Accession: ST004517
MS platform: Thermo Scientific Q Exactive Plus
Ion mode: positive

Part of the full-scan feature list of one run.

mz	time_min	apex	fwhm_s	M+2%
448.9403	10.11	1.1e6	5	-
907.5631	10.11	6.6e5	3	-
392.2041	10.11	5.2e5	6	-
605.3778	10.13	3.8e6	4	-
444.7437	10.13	2.8e6	4	-
594.0269	10.13	2.6e6	4	-
664.3927	10.13	1.8e6	6	-
450.0289	10.13	1.6e6	4	-
454.5363	10.13	1.3e6	4	-
436.2306	10.13	1.2e6	5	-
888.4796	10.13	1.2e6	5	15
446.0231	10.13	1.1e6	4	-
400.7175	10.13	9.0e5	6	-
564.9951	10.13	7.8e5	5	-
570.6704	10.13	7.6e5	6	-
655.8795	10.13	7.0e5	4	-
559.3209	10.13	4.9e5	6	-
373.2738	10.14	4.2e6	4	-
355.2633	10.14	1.2e6	4	-
398.2749	10.14	6.7e5	12	-
701.4293	10.15	2.6e6	3	-
467.9557	10.15	1.8e6	4	-
595.3624	10.15	1.8e6	6	-
589.6868	10.15	1.6e6	5	-
462.2800	10.15	1.2e6	4	-
584.0119	10.15	1.2e6	6	-
520.2386	10.15	1.0e6	4	-
692.9162	10.15	9.4e5	5	-
474.6339	10.15	6.1e5	4	-
455.2871	10.15	5.8e5	3	-
447.2735	10.15	5.6e5	4	-
649.3692	10.15	5.0e5	7	-
566.3304	10.15	4.9e5	7	-
452.9486	10.15	4.9e5	3	-
495.2961	10.17	1.9e6	4	-
465.2920	10.17	1.7e6	4	-
456.6047	10.17	8.4e5	5	-
394.2073	10.17	5.7e5	8	-
486.7830	10.17	5.5e5	4	-
473.8053	10.18	4.4e6	4	-
474.0560	10.18	3.9e6	4	-
614.3779	10.18	2.6e6	4	-
620.0534	10.18	2.6e6	4	-
608.7023	10.18	2.0e6	4	-
461.0354	10.18	1.9e6	4	-
461.2863	10.18	1.7e6	4	-
469.7996	10.18	1.6e6	4	-
457.0297	10.18	1.5e6	4	-
469.5487	10.18	1.5e6	4	-
456.7788	10.18	1.5e6	4	-
465.5429	10.18	1.4e6	4	-
474.5576	10.18	9.8e5	4	-
585.3461	10.18	6.7e5	6	-
858.4326	10.18	5.5e5	12	-
573.9964	10.18	5.3e5	6	-
256.1457	10.19	1.8e6	4	-
591.0217	10.19	1.5e6	7	-
463.6156	10.19	1.3e6	6	-
686.4060	10.19	1.1e6	6	-
579.6707	10.19	5.2e5	6	-
677.8929	10.19	4.8e5	4	-
615.7132	10.21	4.0e6	6	-
610.0378	10.21	1.4e6	6	-
598.6872	10.21	1.2e6	5	-
449.2667	10.21	5.0e5	4	-
480.2728	10.21	4.8e5	4	-
466.7568	10.22	3.0e6	5	-
431.2439	10.22	2.0e6	6	-
458.2435	10.22	1.9e6	5	-
476.9555	10.22	1.6e6	4	-
604.3623	10.22	1.6e6	4	-
466.2937	10.22	1.3e6	4	-
466.5445	10.22	1.0e6	4	-
714.9293	10.22	7.9e5	4	-
932.5058	10.22	6.8e5	5	-
461.9485	10.22	5.5e5	4	-
453.5238	10.22	5.4e5	4	-
449.5179	10.22	5.4e5	4	-
462.0371	10.22	4.9e5	6	-
640.4039	10.23	3.8e6	4	-
472.0419	10.23	2.3e6	4	-
482.6309	10.23	2.1e6	4	-
629.0530	10.23	2.1e6	4	-
472.2930	10.23	2.1e6	4	-
476.2985	10.23	1.9e6	4	-
480.5551	10.23	1.9e6	4	-
467.7851	10.23	1.8e6	4	-
634.7286	10.23	1.8e6	4	-
476.5493	10.23	1.8e6	4	-
480.8059	10.23	1.7e6	4	-
468.0361	10.23	1.6e6	4	-
623.3776	10.23	1.6e6	4	-
723.4423	10.23	1.5e6	4	-
485.5638	10.23	1.2e6	4	-
471.2800	10.23	1.2e6	4	-
422.7305	10.23	1.0e6	6	-
376.2331	10.23	5.7e5	5	-
414.2174	10.23	5.3e5	6	-
605.6969	10.25	1.4e6	6	-
119.0855	10.25	8.2e5	6	-
600.0213	10.25	6.3e5	6	-
594.3456	10.25	4.9e5	6	-
630.3884	10.26	3.3e6	6	-
517.3088	10.26	1.9e6	4	-
479.3842	10.26	7.5e5	3	-
508.7956	10.26	5.5e5	5	-
478.2906	10.27	1.8e6	5	-
477.3010	10.27	1.7e6	4	-
477.5508	10.27	1.5e6	6	-
619.0374	10.27	1.3e6	5	-
624.7128	10.27	1.3e6	5	-
613.3623	10.27	1.0e6	5	-
708.4189	10.27	9.3e5	6	-
464.5303	10.27	8.0e5	4	-
468.7871	10.27	7.9e5	5	-
416.2204	10.27	7.3e5	9	-
464.7809	10.27	6.9e5	4	-
472.6153	10.27	6.2e5	4	-
469.0376	10.27	5.7e5	4	-
460.2733	10.27	5.3e5	6	-
460.7483	10.27	5.3e5	5	-
460.5247	10.27	5.2e5	5	-
473.2958	10.27	4.8e5	7	-
655.0792	10.29	3.1e6	4	-
491.5614	10.29	2.4e6	4	-
487.3050	10.29	2.3e6	4	-
497.3059	10.29	2.3e6	4	-
483.0483	10.29	2.2e6	4	-
491.8123	10.29	2.2e6	4	-
483.2994	10.29	2.2e6	6	-
487.5557	10.29	2.1e6	4	-
478.7916	10.29	1.9e6	4	-
479.0425	10.29	1.8e6	4	-
491.6307	10.29	1.6e6	4	-
649.4039	10.29	1.6e6	4	-
643.7282	10.29	1.5e6	4	-
620.3723	10.29	1.4e6	6	-
496.5701	10.29	1.3e6	4	-
638.0529	10.29	1.2e6	4	-
564.2650	10.29	9.2e5	4	-
492.3142	10.29	5.6e5	3	-
479.5444	10.29	4.9e5	4	-
488.0571	10.29	4.7e5	5	-
485.9552	10.30	1.2e6	4	-
745.4554	10.30	1.1e6	4	-
488.7699	10.31	2.9e6	5	-
480.2566	10.31	1.5e6	5	-
488.8080	10.31	1.2e6	5	-
976.5318	10.31	5.4e5	3	-
645.0638	10.33	2.5e6	6	-
453.2568	10.33	2.5e6	6	-
489.7983	10.33	2.3e6	4	-
488.5574	10.33	1.8e6	6	-
664.0794	10.33	1.2e6	4	-
444.7437	10.33	1.1e6	6	-
633.7130	10.33	1.1e6	4	-
639.3887	10.33	9.5e5	6	-
628.0379	10.33	9.4e5	4	-
484.0500	10.33	9.1e5	6	-
475.7879	10.33	8.7e5	4	-
479.7937	10.33	8.5e5	5	-
652.7283	10.33	8.5e5	4	-
484.3011	10.33	7.7e5	5	-
494.8075	10.33	7.1e5	4	-
475.5370	10.33	7.0e5	5	-
471.5308	10.33	6.8e5	4	-
480.0443	10.33	6.1e5	4	-
436.2312	10.33	5.6e5	6	-
502.5682	10.34	2.7e6	4	-
669.7548	10.34	2.5e6	4	-
494.3056	10.34	2.4e6	4	-
498.3113	10.34	2.4e6	4	-
494.0549	10.34	2.3e6	4	-
502.8189	10.34	2.3e6	4	-
492.9663	10.34	2.2e6	6	-
498.5623	10.34	2.2e6	4	-
490.0491	10.34	2.0e6	4	-
507.5769	10.34	1.4e6	4	-
658.4039	10.34	1.2e6	4	-
635.0477	10.34	1.0e6	6	-
382.2800	10.34	9.6e5	11	-
730.4319	10.34	7.2e5	5	-
487.2912	10.34	6.9e5	5	-
481.6152	10.34	5.9e5	3	-
499.0639	10.34	5.8e5	4	-
511.9817	10.35	2.1e6	4	-
539.3220	10.35	1.5e6	5	-
482.2597	10.35	1.4e6	8	-
473.7464	10.35	4.8e5	6	-
530.8089	10.35	4.8e5	5	-
659.7393	10.37	1.7e6	6	-
506.3057	10.37	1.6e6	3	-
500.6308	10.37	1.6e6	4	-
482.5377	10.37	8.4e5	5	-
654.0640	10.37	8.0e5	6	-
648.3885	10.37	6.7e5	5	-
767.4686	10.37	6.5e5	4	-
642.7139	10.37	5.3e5	6	-
499.5640	10.38	2.6e6	6	-
499.3132	10.38	2.4e6	6	-
505.0615	10.38	2.4e6	3	-
513.8257	10.38	2.3e6	4	-
509.5690	10.38	2.2e6	4	-
505.3123	10.38	2.1e6	4	-
501.0557	10.38	2.1e6	4	-
513.5749	10.38	2.1e6	4	-
500.8049	10.38	2.1e6	4	-
509.3181	10.38	2.0e6	4	-
684.4303	10.38	1.8e6	3	-
518.5834	10.38	1.6e6	3	-
486.5437	10.38	9.7e5	5	-
486.7942	10.38	9.7e5	4	-
482.2868	10.38	9.7e5	4	-
490.8003	10.38	9.6e5	6	-
438.2335	10.38	8.9e5	10	-
491.0508	10.38	8.8e5	5	-
495.3076	10.38	8.2e5	5	-
678.7550	10.38	7.9e5	4	-
673.0792	10.38	7.3e5	4	-
500.0655	10.38	6.8e5	5	-
518.8342	10.38	6.6e5	3	-
667.4038	10.38	6.3e5	4	-
514.3274	10.38	5.9e5	3	-
505.8141	10.38	5.6e5	3	-
501.5578	10.38	5.0e5	4	-
510.7830	10.39	2.5e6	5	-
510.0705	10.39	5.8e5	4	-
507.6417	10.41	2.0e6	6	-
502.2698	10.41	1.3e6	4	-
649.7236	10.41	9.2e5	6	-
501.9664	10.41	7.4e5	4	-
496.2911	10.41	5.5e5	5	-
491.8011	10.41	5.2e5	6	-
492.0522	10.41	4.7e5	6	-
510.5705	10.42	2.5e6	6	-
526.6570	10.42	2.3e6	4	-
520.9817	10.42	1.8e6	4	-
674.4149	10.42	1.5e6	6	-
515.3062	10.42	1.4e6	4	-
506.3138	10.42	1.1e6	4	-
501.8067	10.42	1.1e6	6	-
506.0632	10.42	1.0e6	6	-
502.0573	10.42	1.0e6	4	-
497.5502	10.42	1.0e6	5	-
497.8012	10.42	9.7e5	5	22
608.2911	10.42	7.8e5	5	-
663.0637	10.42	6.4e5	4	-
668.7392	10.42	6.3e5	5	-
511.0719	10.42	6.0e5	6	-
467.2587	10.42	5.0e5	6	-
493.7947	10.42	4.8e5	5	-
516.3192	10.43	3.0e6	3	-
510.3197	10.43	2.9e6	6	-
516.0680	10.43	2.6e6	3	-
520.5753	10.43	2.5e6	4	-
524.8320	10.43	2.5e6	3	-
511.8112	10.43	2.5e6	3	-
475.2699	10.43	2.4e6	6	-
524.5812	10.43	2.4e6	4	-
512.0621	10.43	2.3e6	3	-
520.3245	10.43	2.1e6	4	-
529.5899	10.43	1.5e6	3	-
699.1056	10.43	1.3e6	3	-
493.5442	10.43	9.2e5	5	-
516.8204	10.43	7.8e5	3	-
687.7546	10.43	7.1e5	3	-
512.5641	10.43	6.7e5	4	-
693.4298	10.43	6.2e5	3	-
521.6503	10.43	6.1e5	4	-
789.4819	10.43	5.9e5	4	-
682.0793	10.43	5.9e5	3	-
521.0768	10.43	5.7e5	4	-
504.2728	10.45	1.6e6	7	-
561.3352	10.45	1.5e6	4	-
664.3988	10.45	6.7e5	6	-
420.2592	10.45	5.9e5	4	-
495.7595	10.45	4.7e5	6	-
493.3999	10.46	1.1e6	3	-
502.8074	10.46	7.1e5	6	-
503.0584	10.46	6.9e5	6	-
521.5769	10.47	3.0e6	6	-
527.3255	10.47	2.9e6	4	-
521.3268	10.47	2.8e6	6	-
527.0744	10.47	2.5e6	4	-
535.8385	10.47	2.4e6	4	-
522.8176	10.47	2.4e6	4	-
535.5876	10.47	2.3e6	4	-
532.7958	10.47	2.2e6	5	-
531.5818	10.47	2.2e6	4	-
531.3316	10.47	2.2e6	3	-
522.3161	10.47	2.1e6	4	-
523.0685	10.47	2.0e6	4	-
540.5963	10.47	1.6e6	4	-
524.2826	10.47	1.3e6	4	-
508.8072	10.47	1.3e6	4	-
508.5566	10.47	1.2e6	5	-
512.8132	10.47	1.2e6	5	-
517.0697	10.47	1.1e6	6	-
504.3001	10.47	1.1e6	4	-
713.7808	10.47	1.1e6	4	-
460.2466	10.47	1.0e6	10	-
504.5506	10.47	9.8e5	5	-
513.0639	10.47	9.5e5	5	-
517.3215	10.47	9.4e5	6	-
375.1076	10.47	9.3e5	4	-
689.0900	10.47	9.2e5	6	-
527.8266	10.47	8.5e5	3	-
516.6414	10.47	6.8e5	5	-
510.9659	10.47	6.0e5	5	-
536.3408	10.47	5.5e5	3	-
683.4144	10.47	5.1e5	5	-
677.7388	10.47	5.0e5	3	-
708.1054	10.47	5.0e5	4	-
702.4297	10.47	5.0e5	4	-
541.3321	10.49	2.4e6	4	-
535.6567	10.49	1.9e6	4	-
529.9813	10.49	1.4e6	4	-
811.4947	10.49	5.5e5	3	-
679.0738	10.49	5.2e5	6	-
428.2101	10.50	1.3e6	5	-
513.8138	10.50	7.8e5	6	-
609.3279	10.50	5.4e5	9	-
532.5833	10.51	2.8e6	6	-
88.0758	10.51	2.1e6	54	-
532.8339	10.51	1.8e6	6	-
528.3269	10.51	1.2e6	4	-
497.7845	10.51	1.2e6	6	-
528.0761	10.51	1.1e6	6	-
533.0847	10.51	8.5e5	6	-
514.0649	10.51	6.7e5	6	-
703.7651	10.51	6.7e5	6	-
512.3013	10.51	5.7e5	7	-
538.3316	10.53	2.7e6	4	-
546.8449	10.53	2.5e6	4	-
534.0750	10.53	2.4e6	3	-
538.0808	10.53	2.3e6	3	-
542.3370	10.53	2.3e6	4	-
546.5938	10.53	2.2e6	4	-
542.5881	10.53	2.1e6	4	-
533.8239	10.53	2.0e6	4	-
536.9922	10.53	1.9e6	6	-
551.6027	10.53	1.4e6	4	-
526.2858	10.53	1.4e6	8	-
583.3481	10.53	1.3e6	4	-
523.8196	10.53	1.2e6	6	-
515.5570	10.53	1.2e6	4	-
519.5630	10.53	1.1e6	4	-
524.0703	10.53	1.1e6	5	-
519.8141	10.53	1.1e6	4	-
728.4561	10.53	7.1e5	4	-
538.8331	10.53	6.9e5	4	-
534.5769	10.53	6.8e5	3	-
515.8076	10.53	5.8e5	4	-
531.6512	10.53	5.2e5	4	-
556.0080	10.54	1.8e6	4	-
550.3358	10.54	1.6e6	8	-
544.6566	10.54	1.1e6	3	-
652.3171	10.54	6.5e5	5	-
525.6412	10.54	5.4e5	4	-
517.7724	10.54	4.8e5	9	-
554.8093	10.55	2.1e6	5	-
546.2952	10.55	1.1e6	5	-
525.0716	10.55	9.5e5	6	-
524.8203	10.55	9.4e5	6	-
543.5899	10.57	3.2e6	5	-
543.3390	10.57	3.1e6	5	-
557.8517	10.57	2.5e6	3	-
553.5948	10.57	2.3e6	3	-
549.0874	10.57	2.3e6	3	-
562.6097	10.57	2.2e6	3	-
553.3440	10.57	2.2e6	3	-
549.3382	10.57	2.2e6	3	-
545.0815	10.57	2.1e6	3	-
557.6010	10.57	1.9e6	4	-
544.8304	10.57	1.6e6	5	-
526.3125	10.57	1.1e6	5	-
535.0769	10.57	1.1e6	5	-
530.5698	10.57	1.1e6	5	-
539.0826	10.57	1.0e6	6	-
539.3334	10.57	1.0e6	5	-
530.8204	10.57	1.0e6	5	-
534.8264	10.57	9.7e5	6	-
544.0917	10.57	9.3e5	4	-
526.5637	10.57	9.2e5	5	-
562.8607	10.57	8.6e5	3	-
718.4408	10.57	7.6e5	5	-
558.3539	10.57	7.2e5	4	-
743.1318	10.57	6.8e5	3	-
554.0966	10.57	6.5e5	4	-
549.8400	10.57	6.5e5	5	-
545.5836	10.57	5.8e5	3	-
377.0046	10.58	7.9e5	5	-
526.9764	10.58	5.1e5	6	-
551.6676	10.59	2.0e6	5	-
570.6833	10.59	1.9e6	4	-
407.2792	10.59	1.4e6	4	-
536.0780	10.59	9.5e5	6	-
545.9922	10.59	8.2e5	4	-
540.3168	10.59	4.9e5	5	-
554.5967	10.61	3.2e6	6	-
